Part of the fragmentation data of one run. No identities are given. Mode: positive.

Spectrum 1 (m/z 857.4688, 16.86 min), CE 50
	726.4256 : 100.0%
	561.0366 : 96.1%
	498.1153 : 88.9%

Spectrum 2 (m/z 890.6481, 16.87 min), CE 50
	654.3563 : 100.0%
	720.2546 : 88.0%
	795.4135 : 86.7%
	497.0386 : 82.0%

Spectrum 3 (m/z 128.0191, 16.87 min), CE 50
	82.0653 : 100.0%
	45.1303 : 42.6%
	43.7469 : 35.7%
	42.9076 : 33.5%

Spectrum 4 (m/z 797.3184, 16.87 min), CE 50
	458.1904 : 100.0%

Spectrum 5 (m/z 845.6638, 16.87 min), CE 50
	110.0713 : 100.0%
	129.1026 : 45.3%
	346.2406 : 18.9%
	437.4589 : 16.5%

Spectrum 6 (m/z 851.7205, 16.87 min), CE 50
	110.0716 : 100.0%
	100.8014 : 31.2%
	180.5182 : 29.2%

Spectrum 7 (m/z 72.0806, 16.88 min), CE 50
	72.0808 : 100.0%
	55.0542 : 24.2%

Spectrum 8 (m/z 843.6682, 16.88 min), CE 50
	836.1010 : 100.0%

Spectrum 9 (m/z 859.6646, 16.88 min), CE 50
	110.0714 : 100.0%
	129.1020 : 83.1%
	120.0806 : 57.4%
	728.1116 : 42.0%

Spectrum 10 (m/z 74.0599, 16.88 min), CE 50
	46.0651 : 100.0%
	74.0602 : 9.6%

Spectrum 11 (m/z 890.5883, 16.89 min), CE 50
	879.0101 : 100.0%

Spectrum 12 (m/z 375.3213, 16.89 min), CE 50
	128.8736 : 100.0%
	104.9325 : 98.8%
	138.0410 : 95.5%
	366.2761 : 89.2%
	359.1617 : 88.0%

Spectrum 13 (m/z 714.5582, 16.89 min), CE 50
	518.3159 : 100.0%

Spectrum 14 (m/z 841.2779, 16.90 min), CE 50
	460.9604 : 100.0%

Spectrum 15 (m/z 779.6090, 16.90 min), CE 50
	747.4216 : 100.0%
	442.4678 : 94.3%

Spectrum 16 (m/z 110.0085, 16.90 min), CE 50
	49.9785 : 100.0%
	69.9615 : 89.4%
	67.0703 : 87.3%

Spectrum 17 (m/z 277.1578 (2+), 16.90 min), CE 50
	228.4268 : 100.0%
	84.0809 : 60.7%
	92.7428 : 59.5%
	94.7804 : 55.2%
	113.8729 : 54.5%
	235.2701 : 52.7%
	102.0684 : 51.0%
	237.7198 : 49.8%
	95.2905 : 48.3%

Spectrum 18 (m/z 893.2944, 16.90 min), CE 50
	445.8394 : 100.0%

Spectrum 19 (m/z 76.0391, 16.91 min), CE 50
	76.0394 : 100.0%
	48.8536 : 46.0%
	40.0171 : 42.2%
	44.6602 : 41.8%
	45.4787 : 40.0%
	40.8640 : 37.5%

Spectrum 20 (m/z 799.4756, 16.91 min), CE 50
	696.9739 : 100.0%

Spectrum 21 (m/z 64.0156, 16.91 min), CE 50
	42.2641 : 100.0%
	41.8303 : 86.8%

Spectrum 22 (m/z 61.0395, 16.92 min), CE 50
	61.0396 : 100.0%
	61.0477 : 35.2%

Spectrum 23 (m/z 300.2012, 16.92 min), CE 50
	140.0594 : 100.0%
	87.5382 : 94.2%
	123.0062 : 93.0%
	114.1795 : 90.9%

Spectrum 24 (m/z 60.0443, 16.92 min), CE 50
	60.0444 : 100.0%
	43.0178 : 31.4%
	42.0338 : 1.8%

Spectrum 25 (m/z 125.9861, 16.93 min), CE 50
	108.0445 : 100.0%
	84.9597 : 84.4%
	53.2626 : 45.3%
	88.2054 : 45.3%

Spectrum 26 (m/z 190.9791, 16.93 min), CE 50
	105.9633 : 100.0%
	82.4900 : 38.7%
	74.1147 : 37.9%
	73.8498 : 37.5%
	54.0079 : 37.1%
	52.9565 : 37.1%
	44.6547 : 36.2%
	163.4526 : 36.0%
	88.1629 : 35.8%
	75.2056 : 34.9%

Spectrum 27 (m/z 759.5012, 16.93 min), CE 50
	759.5095 : 100.0%
	493.9004 : 78.4%

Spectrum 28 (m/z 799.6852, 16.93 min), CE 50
	662.1164 : 100.0%
	575.3222 : 91.8%
	691.5115 : 88.8%
	434.9146 : 88.6%
	660.4418 : 87.2%
	535.8674 : 84.8%
	763.1299 : 83.7%
	754.1445 : 79.8%
	492.7971 : 78.4%
	740.5883 : 78.2%
	635.8605 : 75.5%
	426.4061 : 74.3%
	561.1190 : 73.8%
	420.0216 : 70.3%
	425.9741 : 66.9%

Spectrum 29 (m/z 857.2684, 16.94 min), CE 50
	4034.7329 : 100.0%
	913.7005 : 95.9%
	1150.9242 : 85.4%
	915.1416 : 84.9%

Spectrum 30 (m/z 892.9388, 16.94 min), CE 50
	657.5031 : 100.0%
	787.7719 : 99.9%

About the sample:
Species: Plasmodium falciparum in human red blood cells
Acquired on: Thermo Orbitrap Exploris 240
Health: infected
Strain: PfD7-GFP
Dose: 41 µM
Time: 8 h
Material: red blood cells
Sample: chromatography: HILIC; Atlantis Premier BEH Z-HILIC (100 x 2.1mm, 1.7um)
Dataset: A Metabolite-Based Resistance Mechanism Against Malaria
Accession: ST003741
